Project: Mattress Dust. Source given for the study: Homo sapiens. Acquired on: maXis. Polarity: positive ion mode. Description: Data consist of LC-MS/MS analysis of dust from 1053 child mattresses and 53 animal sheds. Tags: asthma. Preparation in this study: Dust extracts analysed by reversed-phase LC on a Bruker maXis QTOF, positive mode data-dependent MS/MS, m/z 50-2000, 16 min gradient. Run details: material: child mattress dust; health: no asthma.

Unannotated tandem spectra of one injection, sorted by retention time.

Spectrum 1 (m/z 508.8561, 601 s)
177.1115 100 | 144.0754 66 | 133.0870 59 |
333.1864 48 | 221.1369 41 | 367.1771 36

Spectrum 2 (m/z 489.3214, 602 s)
489.3202 100 | 367.3595 3 | 177.1115 3 |
377.2128 2 | 144.0767 2 | 166.0870 2 |
133.0849 2 | 333.1861 2 | 413.3211 2 |
486.8157 2

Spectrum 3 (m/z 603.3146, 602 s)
603.3146 100 | 483.3657 6 | 523.3596 3 |
309.2769 2 | 484.3727 2 | 133.0851 2

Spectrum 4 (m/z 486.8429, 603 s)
133.0857 100 | 177.1130 96 | 367.3557 66 |
166.0880 52 | 377.2191 48 | 144.0758 46 |
331.1723 43 | 333.1912 43 | 221.1397 37

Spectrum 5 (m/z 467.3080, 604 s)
467.3078 100 | 309.2755 6 | 177.1136 5 |
333.1848 4 | 133.0844 4 | 144.0751 3 |
166.0910 3 | 281.2462 3 | 437.2360 3 |
289.1624 3

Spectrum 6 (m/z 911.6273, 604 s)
911.6280 100 | 177.1100 2

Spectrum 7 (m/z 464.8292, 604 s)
177.1110 100 | 309.2802 88 | 133.0871 85 |
333.1866 72 | 144.0761 64 | 377.2160 48 |
289.1612 44 | 437.2379 43

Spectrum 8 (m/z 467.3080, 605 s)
467.3071 100 | 333.1918 7 | 309.2784 7 |
281.2487 6

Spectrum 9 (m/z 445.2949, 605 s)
445.2946 100 | 333.1859 8 | 381.3905 7 |
377.2128 7

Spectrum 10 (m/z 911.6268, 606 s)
911.6270 100 | 134.0880 4

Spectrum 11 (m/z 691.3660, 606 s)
691.3669 100 | 571.4127 3 | 572.4194 2 |
142.9377 2

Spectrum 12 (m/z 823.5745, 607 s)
823.5747 100 | 823.4454 7

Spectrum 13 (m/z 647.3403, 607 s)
647.3400 100 | 527.3887 4 | 528.3943 2 |
567.3816 1

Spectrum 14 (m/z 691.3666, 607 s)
691.3679 100 | 571.4169 2 | 572.4251 2 |
367.1886 1 | 133.0884 1 | 591.4412 1 |
311.2929 1

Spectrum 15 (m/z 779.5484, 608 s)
779.5482 100 | 184.0746 2

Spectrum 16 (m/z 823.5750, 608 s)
823.5753 100 | 823.4442 11

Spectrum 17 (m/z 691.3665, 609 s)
691.3670 100 | 571.4164 4 | 311.2920 1 |
133.0871 1 | 591.4343 1 | 144.0786 1

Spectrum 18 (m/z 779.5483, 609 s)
779.5487 100 | 184.0751 1 | 659.4779 1 |
177.1110 1

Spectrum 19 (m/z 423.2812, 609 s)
380.3877 100 | 381.3882 17 | 423.2800 5

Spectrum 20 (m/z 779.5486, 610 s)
779.5487 100 | 779.4182 16

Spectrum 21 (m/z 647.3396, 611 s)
647.3415 100 | 133.0851 7 | 527.3910 6

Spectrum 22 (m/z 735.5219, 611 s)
735.5224 100 | 184.0720 1 | 615.4445 1 |
635.4556 1

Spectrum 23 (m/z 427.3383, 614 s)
427.3385 100 | 380.3871 83 | 381.3898 30 |
425.4461 20 | 382.3965 8

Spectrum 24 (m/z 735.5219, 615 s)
735.5224 100 | 184.0718 3 | 650.4272 1 |
651.4254 1 | 133.0878 1

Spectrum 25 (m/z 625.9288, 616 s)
255.2299 100 | 283.2619 95 | 177.1119 55 |
133.0855 51 | 144.0750 43 | 545.4015 32 |
307.2654 29 | 166.0889 27 | 188.1000 27 |
256.2357 26 | 221.1402 23 | 613.3427 16 |
421.2391 16 | 311.2897 15

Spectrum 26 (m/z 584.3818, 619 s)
584.3815 100 | 133.0867 7 | 283.2626 7 |
144.0736 4 | 282.2769 4 | 177.1107 4 |
339.3274 4 | 199.1321 3 | 582.5112 3 |
166.0905 2 | 333.1867 2 | 377.2174 2

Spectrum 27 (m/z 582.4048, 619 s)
133.0870 100 | 282.2766 79 | 177.1119 63 |
339.3260 51 | 199.1315 41 | 283.2631 37 |
343.3305 37 | 144.0771 36 | 333.1891 36 |
421.2400 29 | 377.2146 27 | 326.3054 27 |
325.3201 26 | 166.0873 24

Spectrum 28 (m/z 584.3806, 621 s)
584.3804 100 | 339.3283 9 | 133.0846 8 |
282.2788 7 | 283.2759 6 | 311.2946 5 |
199.1309 4 | 325.3217 4 | 340.3209 4 |
582.5046 4 | 177.1108 4 | 166.0890 4

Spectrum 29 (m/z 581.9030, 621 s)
282.2772 100 | 133.0855 96 | 339.3243 55 |
199.1301 54 | 343.3298 47 | 283.2658 44 |
177.1128 37 | 144.0785 33 | 311.2917 30

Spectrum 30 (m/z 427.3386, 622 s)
427.3381 100 | 380.3866 17 | 381.3926 5 |
425.4470 3 | 382.3889 2 | 339.3203 1

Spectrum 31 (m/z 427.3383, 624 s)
427.3380 100 | 380.3878 21 | 381.3914 6 |
425.4476 3

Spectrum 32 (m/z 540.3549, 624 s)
540.3542 100 | 497.2778 55 | 498.2812 30 |
441.2129 10 | 144.0773 6 | 133.0882 5 |
499.2812 4 | 442.2176 4 | 177.1098 4 |
377.2098 3 | 283.2652 3 | 166.0916 3 |
188.1029 3 | 333.1856 3

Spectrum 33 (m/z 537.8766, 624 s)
497.2757 100 | 498.2796 33 | 441.2155 24 |
133.0853 14 | 535.2679 11 | 536.2804 10 |
177.1115 7 | 251.0450 7 | 377.2126 7 |
363.1662 6 | 144.0755 6 | 283.2592 5 |
364.1748 5

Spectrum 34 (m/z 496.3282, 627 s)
496.3277 100 | 309.2791 22 | 494.4908 14 |
177.1117 9 | 310.2818 8 | 441.2136 7 |
133.0867 5 | 144.0777 4 | 377.2047 4 |
375.1936 4 | 378.2142 3 | 221.1367 3

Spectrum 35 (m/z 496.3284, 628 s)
496.3268 100 | 309.2766 54 | 494.4904 25 |
310.2827 13 | 133.0868 5 | 144.0755 4 |
377.2125 4 | 177.1109 4 | 333.1875 3

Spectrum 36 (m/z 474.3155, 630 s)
474.3157 100 | 471.3646 91 | 472.3689 69 |
251.0454 38 | 307.1071 23 | 363.1701 21 |
364.1718 11 | 252.0506 11 | 333.1949 8 |
133.0845 7 | 308.1160 6

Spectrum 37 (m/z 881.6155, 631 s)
881.6158 100 | 519.2624 2 | 133.0869 1 |
878.6710 1 | 520.2563 1 | 177.1108 1

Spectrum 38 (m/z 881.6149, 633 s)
881.6150 100 | 877.6685 2

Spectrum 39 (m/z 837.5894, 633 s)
837.5891 100

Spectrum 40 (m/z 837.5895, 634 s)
837.5901 100 | 133.0875 2 | 834.6423 1

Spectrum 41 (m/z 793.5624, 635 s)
793.5641 100 | 184.0712 1

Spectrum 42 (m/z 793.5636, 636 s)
793.5651 100 | 133.0871 1

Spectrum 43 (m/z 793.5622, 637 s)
793.5628 100

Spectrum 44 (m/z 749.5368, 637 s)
749.5381 100 | 608.4840 1

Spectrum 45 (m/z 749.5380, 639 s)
749.5371 100 | 357.2742 1 | 177.1140 1 |
283.2617 1

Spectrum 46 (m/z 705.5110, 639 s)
705.5106 100 | 309.2763 2 | 184.0721 2 |
364.3171 2 | 311.2912 1

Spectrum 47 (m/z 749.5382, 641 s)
749.5367 100

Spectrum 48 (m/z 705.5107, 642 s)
705.5121 100 | 184.0719 10 | 309.2784 4

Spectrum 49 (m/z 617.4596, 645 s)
617.4601 100 | 617.3649 1

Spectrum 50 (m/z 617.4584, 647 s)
617.4595 100

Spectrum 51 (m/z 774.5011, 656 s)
774.5027 100 | 184.0731 8 | 166.0886 5 |
210.1130 5 | 177.1100 4

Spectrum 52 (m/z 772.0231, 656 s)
133.0851 100 | 144.0760 77 | 166.0891 57 |
177.1115 49 | 377.2125 42 | 188.1004 37 |
184.0702 36 | 210.1155 34 | 772.0182 34

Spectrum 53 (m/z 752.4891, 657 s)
752.4882 100 | 133.0844 5 | 184.0728 5 |
749.4108 5 | 166.0887 4 | 210.1148 4 |
188.1024 3 | 177.1115 3 | 750.4030 3 |
144.0776 2

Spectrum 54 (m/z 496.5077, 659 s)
311.2928 100 | 496.5065 37 | 312.2963 21 |
283.2605 7 | 313.3001 3

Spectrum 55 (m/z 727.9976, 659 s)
133.0853 100 | 177.1095 90 | 166.0899 53 |
276.1532 40 | 221.1388 35 | 144.0774 35 |
377.2130 29 | 117.0877 28 | 727.9894 26 |
457.3045 25 | 421.2372 23

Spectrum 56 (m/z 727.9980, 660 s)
177.1113 100 | 144.0754 86 | 133.0869 83 |
188.1018 57 | 134.0898 49 | 166.0887 46 |
210.1178 44

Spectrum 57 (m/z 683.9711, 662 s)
177.1100 100 | 133.0863 94 | 166.0894 87 |
144.0759 68 | 333.1862 43 | 283.2599 43 |
210.1121 41 | 377.2139 35 | 311.2937 28 |
469.3464 28 | 297.2424 27 | 188.1008 26 |
221.1392 26 | 421.2387 26

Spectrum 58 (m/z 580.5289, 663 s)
283.2620 100 | 253.2149 88 | 255.2306 86 |
281.2464 86 | 227.1999 71 | 580.5283 70 |
309.2773 57 | 256.2347 20 | 284.2661 20 |
310.2823 17 | 254.2178 16 | 282.2509 16 |
228.2029 11 | 285.2661 4

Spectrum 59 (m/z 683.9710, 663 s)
133.0861 100 | 177.1113 97 | 144.0756 95 |
166.0882 72 | 377.2137 62 | 311.2913 61 |
283.2599 58 | 188.1001 53 | 333.1888 45 |
421.2374 42 | 215.1248 38 | 221.1397 35 |
325.2722 35 | 413.2873 23

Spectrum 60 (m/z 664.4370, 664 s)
664.4358 100 | 311.2929 11 | 297.2787 6 |
166.0906 4 | 309.2800 4 | 133.0869 3 |
333.1844 2 | 188.1026 2 | 312.2956 2 |
144.0745 2 | 661.4778 2 | 177.1101 2 |
662.4756 2 | 283.2614 1

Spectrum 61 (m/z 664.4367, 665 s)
664.4366 100 | 311.2944 6 | 133.0858 4 |
177.1117 3 | 377.2142 2 | 144.0767 2 |
297.2769 2 | 463.2522 2 | 221.1379 1 |
421.2360 1 | 166.0896 1 | 307.2617 1 |
661.4799 1 | 312.2963 1

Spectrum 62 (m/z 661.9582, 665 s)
177.1102 100 | 144.0762 92 | 133.0855 86 |
659.4693 81 | 166.0881 59 | 657.3646 43 |
188.1006 42 | 377.2152 40 | 421.2393 32 |
485.3362 26 | 613.3444 26 | 311.2909 25 |
569.3217 25 | 281.2451 24

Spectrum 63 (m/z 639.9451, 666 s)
133.0859 100 | 144.0766 76 | 177.1108 70 |
166.0897 60 | 311.2945 49 | 377.2124 48 |
333.1896 41 | 221.1388 40 | 421.2398 39 |
283.2615 39 | 188.1019 37 | 210.1140 34 |
255.2286 25 | 253.2171 22

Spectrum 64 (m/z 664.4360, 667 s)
664.4351 100 | 311.2938 16 | 307.2617 8 |
297.2776 6 | 144.0741 6 | 177.1115 4 |
166.0875 4 | 281.2484 4 | 283.2620 3 |
661.4827 3 | 323.2564 3 | 188.1008 3 |
309.2789 3 | 133.0866 2

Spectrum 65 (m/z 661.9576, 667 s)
281.2472 100 | 144.0770 68 | 323.2565 64 |
177.1110 49 | 133.0849 49 | 188.1002 49 |
311.2950 45 | 166.0879 43 | 297.2778 39 |
421.2373 38 | 377.2117 35 | 307.2615 31 |
659.4535 29

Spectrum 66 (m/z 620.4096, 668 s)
620.4098 100 | 144.0765 4 | 133.0855 3 |
177.1104 3 | 333.1877 2 | 166.0872 2 |
377.2125 2 | 421.2415 2 | 188.1023 2 |
221.1359 1 | 375.2033 1 | 455.3330 1

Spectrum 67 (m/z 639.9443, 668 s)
133.0860 100 | 144.0769 84 | 255.2301 67 |
377.2141 53 | 166.0889 53 | 283.2616 52 |
253.2168 50 | 307.2585 50 | 311.2928 43 |
221.1368 40 | 177.1109 34 | 188.0979 31 |
281.2464 31 | 309.2781 31

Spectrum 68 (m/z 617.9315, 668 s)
177.1118 100 | 133.0855 84 | 221.1388 44 |
144.0767 44 | 615.4449 40 | 188.1023 39 |
613.3361 38 | 166.0883 37 | 377.2146 31 |
210.1137 25 | 333.1877 22 | 421.2387 21 |
375.2001 20 | 134.0889 18

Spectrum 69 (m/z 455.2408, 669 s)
455.2407 100 | 142.9384 18 | 375.2843 5 |
453.4684 3

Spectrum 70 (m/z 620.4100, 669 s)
620.4099 100 | 144.0754 5 | 133.0856 4 |
177.1114 4 | 421.2375 2 | 166.0884 2 |
188.1020 2 | 333.1871 2 | 221.1392 2 |
419.2213 2 | 613.3376 1 | 463.2449 1 |
377.2125 1 | 618.4739 1

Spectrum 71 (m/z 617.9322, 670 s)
133.0849 100 | 166.0886 74 | 177.1106 69 |
144.0772 68 | 377.2127 54 | 333.1880 46 |
615.4513 41 | 421.2376 31 | 188.1020 28 |
265.1637 28 | 613.3411 25 | 232.1271 22

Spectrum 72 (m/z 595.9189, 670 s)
133.0858 100 | 177.1112 93 | 144.0764 66 |
377.2152 58 | 269.2469 45 | 166.0885 45 |
333.1877 41 | 221.1351 39 | 188.1025 38 |
255.2269 34 | 421.2397 29 | 567.2943 24 |
281.2458 23 | 287.1462 21

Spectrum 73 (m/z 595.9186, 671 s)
133.0857 100 | 177.1107 91 | 144.0760 67 |
166.0894 62 | 333.1885 59 | 269.2479 53 |
377.2128 51 | 281.2476 41 | 309.2746 37 |
569.3125 36 | 419.2239 36 | 221.1383 33 |
188.1007 31 | 255.2318 27

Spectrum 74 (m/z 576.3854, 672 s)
576.3827 100 | 133.0875 3 | 166.0894 3 |
177.1111 2 | 144.0758 2 | 569.3080 2 |
377.2128 2 | 419.2209 1 | 221.1367 1 |
283.2655 1 | 421.2377 1 | 281.2464 1 |
227.1998 1 | 525.2820 1

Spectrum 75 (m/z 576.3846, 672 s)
576.3842 100 | 177.1130 4 | 166.0900 3 |
144.0764 3 | 133.0857 3 | 569.3151 1 |
210.1169 1 | 377.2166 1 | 283.2633 1 |
221.1386 1 | 188.1011 1 | 525.2800 1 |
421.2411 1 | 281.2432 1

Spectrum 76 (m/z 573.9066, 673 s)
133.0854 100 | 177.1112 58 | 144.0750 53 |
166.0878 29 | 377.2153 27 | 333.1869 24 |
421.2417 18 | 188.1013 17 | 178.1158 17 |
221.1375 14 | 199.0962 13 | 525.2888 12 |
571.4138 11 | 569.3099 11

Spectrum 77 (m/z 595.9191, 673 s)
269.2447 100 | 281.2463 56 | 309.2777 29 |
177.1132 29 | 254.2177 26 | 255.2309 26 |
253.2159 26 | 241.2154 24 | 297.2766 22 |
298.2794 22 | 270.2506 19 | 133.0859 17 |
377.2126 17 | 282.2497 16

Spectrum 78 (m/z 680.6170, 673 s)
311.2931 100 | 680.6169 46 | 307.2619 26 |
312.2965 22 | 325.2729 17 | 678.6030 11 |
309.2772 10 | 283.2623 10 | 308.2641 9 |
323.2568 8 | 263.2385 6 | 326.2778 5 |
310.2812 4 | 245.2258 3

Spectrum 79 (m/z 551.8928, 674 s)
133.0869 100 | 144.0761 97 | 255.2318 90 |
166.0875 84 | 177.1121 82 | 333.1852 74 |
199.1664 57 | 377.2179 53 | 421.2400 52 |
221.1383 50 | 525.2875 47 | 419.2290 35 |
227.2031 35 | 481.2647 32

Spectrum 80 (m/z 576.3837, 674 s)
576.3840 100 | 144.0748 5 | 283.2624 4 |
221.1352 4 | 377.2150 3 | 177.1108 3 |
133.0860 3 | 569.3197 3 | 419.2219 2

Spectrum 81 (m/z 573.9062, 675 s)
144.0755 100 | 133.0858 80 | 377.2102 67 |
166.0876 57 | 177.1109 56 | 221.1375 56 |
569.3129 49

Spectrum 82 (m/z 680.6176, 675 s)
311.2935 100 | 680.6168 49 | 307.2624 31 |
312.2968 23 | 325.2713 13 | 678.6029 8 |
309.2756 8 | 308.2650 8 | 263.2362 6 |
283.2621 6 | 323.2562 4 | 245.2255 3 |
326.2751 3 | 310.2806 2

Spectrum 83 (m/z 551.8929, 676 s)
133.0849 100 | 177.1111 64 | 144.0760 58 |
283.2604 46 | 166.0875 37 | 525.2935 35 |
255.2288 32 | 377.2121 31 | 227.1985 29 |
188.1008 28 | 333.1865 27 | 421.2373 27 |
221.1370 26 | 222.1402 22

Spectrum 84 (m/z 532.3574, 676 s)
532.3572 100 | 177.1118 5 | 133.0861 4 |
525.2893 4 | 144.0747 3 | 166.0885 3 |
377.2134 2 | 333.1883 2 | 221.1382 1 |
289.1639 1 | 419.2279 1 | 188.0990 1 |
421.2445 1

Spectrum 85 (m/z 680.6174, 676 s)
311.2937 100 | 680.6160 49 | 307.2621 28 |
312.2961 27 | 325.2725 11 | 678.6005 10 |
309.2762 9 | 323.2575 9 | 283.2624 6 |
263.2358 6 | 308.2654 5 | 245.2271 5 |
326.2777 4 | 313.2985 3

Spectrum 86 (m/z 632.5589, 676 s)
283.2621 100 | 305.2462 53 | 632.5596 45 |
281.2461 32 | 284.2646 29 | 307.2622 23 |
306.2499 9 | 282.2489 6 | 309.2764 6 |
285.2627 5 | 121.1020 4 | 308.2640 4

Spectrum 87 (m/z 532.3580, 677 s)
532.3575 100 | 144.0759 5 | 133.0863 4 |
177.1100 4 | 525.2874 3 | 166.0890 2 |
481.2633 2 | 377.2142 2 | 526.2877 1 |
188.1053 1 | 289.1609 1 | 221.1362 1 |
421.2371 1 | 334.1934 1

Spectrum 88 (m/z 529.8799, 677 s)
133.0855 100 | 177.1109 65 | 144.0760 54 |
377.2151 33 | 333.1866 32 | 221.1378 31 |
166.0872 30 | 421.2369 26 | 188.1022 25 |
525.2845 24 | 526.2881 24 | 419.2268 16 |
102.0672 15 | 481.2644 15

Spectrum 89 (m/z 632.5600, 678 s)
283.2621 100 | 305.2465 48 | 632.5590 46 |
281.2456 23 | 284.2661 17 | 307.2597 13 |
306.2504 10 | 282.2507 5 | 309.2803 5 |
107.0827 5 | 279.2323 4 | 149.1314 4 |
255.2363 4 | 135.1158 3

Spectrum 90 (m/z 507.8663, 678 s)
177.1124 100 | 133.0852 64 | 144.0751 61 |
166.0890 56 | 421.2418 45 | 481.2632 40 |
375.2023 32 | 333.1849 30 | 188.1023 28 |
377.2105 27 | 221.1372 20 | 429.2791 19 |
419.2260 18

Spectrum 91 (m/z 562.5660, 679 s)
562.5666 100 | 281.2949 93 | 282.2799 51 |
283.2837 11 | 324.3361 3
